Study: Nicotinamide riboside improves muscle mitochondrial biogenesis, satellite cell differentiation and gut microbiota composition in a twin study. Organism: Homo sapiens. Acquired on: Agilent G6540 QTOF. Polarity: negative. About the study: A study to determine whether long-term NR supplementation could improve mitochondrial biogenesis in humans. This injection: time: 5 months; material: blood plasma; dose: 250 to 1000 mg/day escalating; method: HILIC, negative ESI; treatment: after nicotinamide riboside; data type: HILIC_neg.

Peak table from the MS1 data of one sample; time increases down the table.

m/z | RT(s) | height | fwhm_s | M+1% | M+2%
430.999 | 648 | 7.6e2 | 8 | - | -
356.995 | 649 | 1.1e3 | 23 | - | -
482.994 | 649 | 8.2e2 | 13 | - | -
502.995 | 650 | 9.3e2 | 14 | - | -
644.998 | 650 | 8.6e2 | 35 | - | -
1033.991 | 651 | 1.1e3 | 4 | - | -
652.997 | 651 | 8.6e2 | 6 | - | -
656.995 | 651 | 8.9e2 | 12 | - | -
262.993 | 651 | 8.2e2 | 9 | - | -
330.993 | 651 | 8.0e2 | 6 | - | -
410.997 | 651 | 8.0e2 | 8 | - | -
340.999 | 652 | 9.2e2 | 9 | - | -
302.994 | 652 | 9.0e2 | 10 | - | -
565.000 | 652 | 8.7e2 | 9 | - | -
481.001 | 652 | 8.5e2 | 5 | - | -
322.993 | 653 | 9.7e2 | 5 | - | -
452.995 | 653 | 9.2e2 | 17 | - | -
540.994 | 653 | 9.0e2 | 10 | - | -
514.993 | 653 | 8.0e2 | 8 | - | -
621.003 | 653 | 9.0e2 | 13 | - | -
703.002 | 653 | 8.8e2 | 19 | - | -
599.006 | 654 | 9.4e2 | 8 | - | -
544.977 | 654 | 9.1e2 | 9 | - | -
577.001 | 654 | 8.3e2 | 7 | - | -
987.007 | 654 | 8.0e2 | 13 | - | -
304.995 | 654 | 8.0e2 | 12 | - | -
677.006 | 654 | 7.7e2 | 12 | - | -
517.004 | 654 | 7.7e2 | 4 | - | -
730.995 | 654 | 7.6e2 | 4 | - | -
637.003 | 654 | 1.0e3 | 10 | - | -
628.995 | 654 | 9.0e2 | 11 | - | -
498.996 | 654 | 8.7e2 | 9 | - | -
555.002 | 654 | 8.3e2 | 9 | - | -
807.000 | 654 | 7.7e2 | 12 | - | -
372.992 | 654 | 7.7e2 | 13 | - | -
410.990 | 654 | 7.7e2 | 5 | - | -
593.001 | 654 | 7.6e2 | 17 | - | -
725.004 | 655 | 1.0e3 | 15 | - | -
586.996 | 655 | 9.6e2 | 5 | - | -
669.004 | 655 | 8.6e2 | 11 | - | -
336.990 | 655 | 8.1e2 | 14 | - | -
256.986 | 655 | 7.9e2 | 14 | - | -
416.998 | 655 | 7.6e2 | 14 | - | -
626.998 | 655 | 7.6e2 | 28 | - | -
368.992 | 656 | 1.1e3 | 4 | - | -
306.998 | 656 | 9.8e2 | 19 | - | -
346.998 | 656 | 8.9e2 | 4 | - | -
736.999 | 656 | 8.2e2 | 4 | - | -
338.992 | 656 | 9.5e2 | 11 | - | -
348.994 | 656 | 9.0e2 | 10 | - | -
627.006 | 656 | 8.4e2 | 5 | - | -
597.000 | 656 | 7.8e2 | 6 | - | -
529.000 | 657 | 1.1e3 | 16 | - | -
544.985 | 657 | 1.1e3 | 3 | - | -
537.001 | 657 | 1.0e3 | 11 | - | -
715.000 | 657 | 9.9e2 | 17 | - | -
405.001 | 657 | 9.8e2 | 2 | - | -
292.988 | 657 | 9.6e2 | 13 | - | -
510.995 | 657 | 9.2e2 | 17 | - | -
694.997 | 657 | 9.1e2 | 12 | - | -
298.997 | 657 | 8.3e2 | 16 | - | -
548.998 | 657 | 1.2e3 | 7 | - | -
667.002 | 657 | 9.1e2 | 18 | - | -
737.005 | 657 | 8.2e2 | 5 | - | -
617.003 | 657 | 8.2e2 | 7 | - | -
909.008 | 658 | 8.0e2 | 40 | - | -
226.996 | 659 | 9.5e2 | 23 | - | -
690.998 | 659 | 9.4e2 | 7 | - | -
558.997 | 659 | 1.1e3 | 20 | - | -
678.998 | 659 | 1.0e3 | 14 | - | -
468.998 | 659 | 9.8e2 | 9 | - | -
590.993 | 659 | 9.7e2 | 11 | - | -
500.993 | 660 | 1.1e3 | 15 | - | -
416.991 | 660 | 1.1e3 | 6 | - | -
605.002 | 660 | 1.1e3 | 16 | - | -
576.992 | 660 | 1.1e3 | 6 | - | -
548.992 | 660 | 8.9e2 | 5 | - | -
348.997 | 660 | 8.3e2 | 9 | - | -
598.991 | 660 | 7.9e2 | 9 | - | -
224.997 | 660 | 7.8e2 | 9 | - | -
732.995 | 660 | 7.7e2 | 9 | - | -
836.999 | 660 | 7.6e2 | 8 | - | -
312.991 | 660 | 1.1e3 | 26 | - | -
292.992 | 660 | 9.6e2 | 4 | - | -
410.998 | 660 | 8.4e2 | 9 | - | -
791.002 | 660 | 8.4e2 | 19 | - | -
250.994 | 660 | 8.1e2 | 13 | - | -
721.004 | 660 | 8.1e2 | 18 | - | -
668.997 | 660 | 7.9e2 | 7 | - | -
272.995 | 660 | 7.7e2 | 11 | - | -
422.999 | 661 | 1.1e3 | 11 | - | -
708.998 | 661 | 9.7e2 | 9 | - | -
632.997 | 661 | 9.7e2 | 12 | - | -
663.003 | 661 | 8.9e2 | 19 | - | -
682.996 | 661 | 8.7e2 | 7 | - | -
873.001 | 661 | 8.4e2 | 16 | - | -
838.991 | 661 | 8.0e2 | 2 | - | -
755.006 | 661 | 7.8e2 | 6 | - | -
442.996 | 662 | 1.2e3 | 10 | - | -
380.993 | 662 | 1.1e3 | 3 | - | -
